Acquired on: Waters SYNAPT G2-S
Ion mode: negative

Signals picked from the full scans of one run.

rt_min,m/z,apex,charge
6.52,131.034,1.6e3,-
6.52,555.233,1.4e3,-
6.52,375.269,1.4e3,-
6.52,525.187,1.3e3,-
6.52,473.232,1.2e3,-
6.52,247.093,1.1e3,-
6.52,627.326,1.1e3,-
6.52,347.182,1.1e3,-
6.52,387.232,1.1e3,-
6.52,314.139,1.0e3,-
6.52,523.208,8.3e2,-
6.52,505.199,7.0e2,-
6.52,496.151,6.9e2,-
6.52,375.196,5.8e2,-
6.52,279.157,4.5e2,-
6.58,440.167,1.4e3,-
6.58,479.182,1.3e3,-
6.58,255.157,1.3e3,-
6.66,365.190,1.6e3,-
6.66,508.217,1.2e3,-
6.66,211.132,1.2e3,-
6.66,507.309,1.1e3,-
6.66,281.138,1.0e3,-
6.66,364.174,8.3e2,-
6.66,209.116,7.3e2,-
6.66,311.182,4.7e2,-
6.72,379.206,1.5e3,-
6.72,643.357,1.4e3,-
6.72,465.169,1.3e3,-
6.72,315.177,1.0e3,-
6.72,414.177,9.7e2,-
6.72,449.231,9.6e2,-
6.72,541.326,8.2e2,-
6.72,425.210,7.2e2,-
6.78,351.176,1.5e3,-
6.78,249.109,1.5e3,-
6.78,267.157,1.1e3,-
6.78,481.162,9.9e2,-
6.78,327.212,9.8e2,-
6.78,353.191,9.8e2,-
6.78,313.198,8.8e2,-
6.78,539.276,7.9e2,-
6.78,569.246,5.6e2,-
6.78,421.219,5.3e2,-
6.78,237.148,4.8e2,-
6.78,385.216,4.3e2,-
6.86,553.254,1.7e3,-
6.86,497.191,1.3e3,-
6.86,239.163,1.3e3,-
6.86,339.177,1.1e3,-
6.86,327.177,9.5e2,-
6.86,495.177,8.7e2,-
6.86,519.308,8.5e2,-
6.86,539.311,7.5e2,-
6.92,351.159,1.6e3,-
6.92,232.057,1.6e3,-
6.92,392.111,1.3e3,-
6.92,329.193,5.8e2,-
6.92,389.212,4.5e2,-
7.00,251.126,1.6e3,-
7.00,401.210,1.5e3,-
7.00,283.188,1.4e3,-
7.00,525.332,9.1e2,-
7.00,499.246,8.7e2,-
7.00,457.235,7.9e2,-
7.00,475.212,7.2e2,-
7.00,401.137,7.1e2,-
7.00,559.295,4.4e2,-
7.06,287.608,1.7e3,-
7.06,551.238,1.6e3,-
7.06,280.618,1.5e3,-
7.06,451.189,1.2e3,-
7.06,343.171,1.0e3,-
7.06,427.226,9.4e2,-
7.06,323.183,7.3e2,-
7.06,683.350,5.8e2,-
7.06,446.242,5.3e2,-
7.06,489.225,5.2e2,-
7.06,451.226,4.9e2,-
7.14,475.246,8.9e2,-
7.14,241.143,8.1e2,-
7.14,453.242,6.0e2,-
7.20,397.199,1.7e3,-
7.20,377.212,1.1e3,-
7.20,275.124,1.0e3,-
7.20,285.168,9.4e2,-
7.20,669.366,6.3e2,-
7.20,437.207,4.3e2,-
7.20,355.207,4.0e2,-
7.25,464.251,1.3e3,-
7.25,653.377,1.2e3,-
7.25,433.238,1.1e3,-
7.25,325.197,6.4e2,-
7.25,501.298,6.0e2,-
7.25,151.923,5.1e2,-
7.25,455.258,4.3e2,-
7.33,493.234,1.6e3,1
7.33,225.060,1.5e3,-
7.33,245.065,1.4e3,-
7.33,467.219,1.3e3,-
7.33,101.941,1.2e3,-
7.33,401.120,1.1e3,-
7.33,503.313,1.0e3,-
7.33,347.200,9.3e2,-
7.33,393.222,6.3e2,-
7.33,371.238,5.1e2,-
7.33,469.271,4.6e2,-
7.33,457.272,3.3e2,-
7.33,243.877,2.7e2,-
7.39,453.203,1.1e3,-
7.39,459.251,1.1e3,-
7.39,469.235,1.1e3,-
7.39,523.316,7.8e2,-
7.39,521.303,7.7e2,-
7.39,609.349,6.5e2,-
7.39,357.187,6.3e2,-
7.39,471.105,4.6e2,-
7.39,325.144,3.9e2,-
7.47,395.164,1.4e3,-
7.47,393.185,1.3e3,1
7.47,493.271,1.3e3,-
7.47,391.227,1.1e3,-
7.47,195.912,7.8e2,-
7.47,479.257,7.4e2,-
7.47,489.206,6.3e2,-
7.47,395.239,5.5e2,-
7.47,417.244,4.8e2,-
7.47,445.273,3.4e2,-
7.47,486.270,2.1e2,-
7.53,279.156,1.6e3,-
7.53,443.257,1.4e3,-
7.53,209.153,6.3e2,-
7.53,337.197,4.8e2,-
7.53,149.907,2.4e2,-
7.53,397.852,2.0e2,-
7.61,235.924,1.6e3,-
7.61,435.194,1.3e3,-
7.61,381.221,7.3e2,-
7.61,385.181,4.4e2,-
7.61,471.286,3.1e2,-
7.61,291.156,2.7e2,-
7.61,487.281,2.7e2,-
7.61,358.165,2.7e2,-
7.61,371.893,1.9e2,-
7.67,409.180,1.5e3,-
7.67,447.252,1.2e3,-
7.67,485.269,8.9e2,-
7.67,333.165,7.5e2,-
7.67,507.214,6.3e2,-
7.67,383.202,5.2e2,-
7.67,477.166,5.0e2,-
7.67,423.269,2.8e2,-
7.73,279.611,1.2e3,2
7.73,443.204,8.3e2,-
7.73,327.183,4.8e2,-
7.73,341.173,3.3e2,-
7.81,315.250,1.5e3,-
7.81,347.202,1.2e3,-
7.81,289.615,6.2e2,-
7.81,223.168,6.1e2,-
7.81,421.251,4.8e2,-
7.81,225.068,4.3e2,-
7.81,409.215,4.0e2,-
7.81,529.295,3.8e2,-
7.81,405.242,2.7e2,-
7.81,242.942,2.5e2,-
7.86,399.226,7.2e2,-
7.86,433.273,6.9e2,-
7.86,375.231,6.7e2,-
7.94,431.257,1.6e3,-
7.94,425.284,5.6e2,-
7.94,118.928,5.3e2,-
7.94,423.195,3.6e2,-
7.94,447.265,3.0e2,-
7.94,378.912,1.6e2,-
8.00,251.127,1.1e3,-
8.00,465.238,1.9e2,-
8.08,289.118,9.9e2,-
8.14,295.134,3.3e2,-
8.14,331.172,1.9e2,-
8.14,327.188,1.7e2,-
8.19,117.928,1.5e3,-
8.27,311.217,3.8e2,-
8.33,315.250,1.5e3,-
8.33,343.243,1.1e3,-
8.33,411.231,3.5e2,-
8.33,379.209,2.7e2,-
8.41,199.850,2.8e2,-
8.41,604.858,1.9e2,-
8.47,150.915,3.1e2,-
8.47,225.063,2.4e2,-
8.54,240.909,3.3e2,-
8.54,348.891,2.7e2,-
8.54,179.053,1.2e2,-
8.60,494.811,1.9e2,-
8.60,148.918,1.9e2,-
8.66,194.904,1.1e3,1
8.66,299.916,1.7e2,-
8.80,307.191,1.7e3,-
8.80,371.237,1.4e3,-
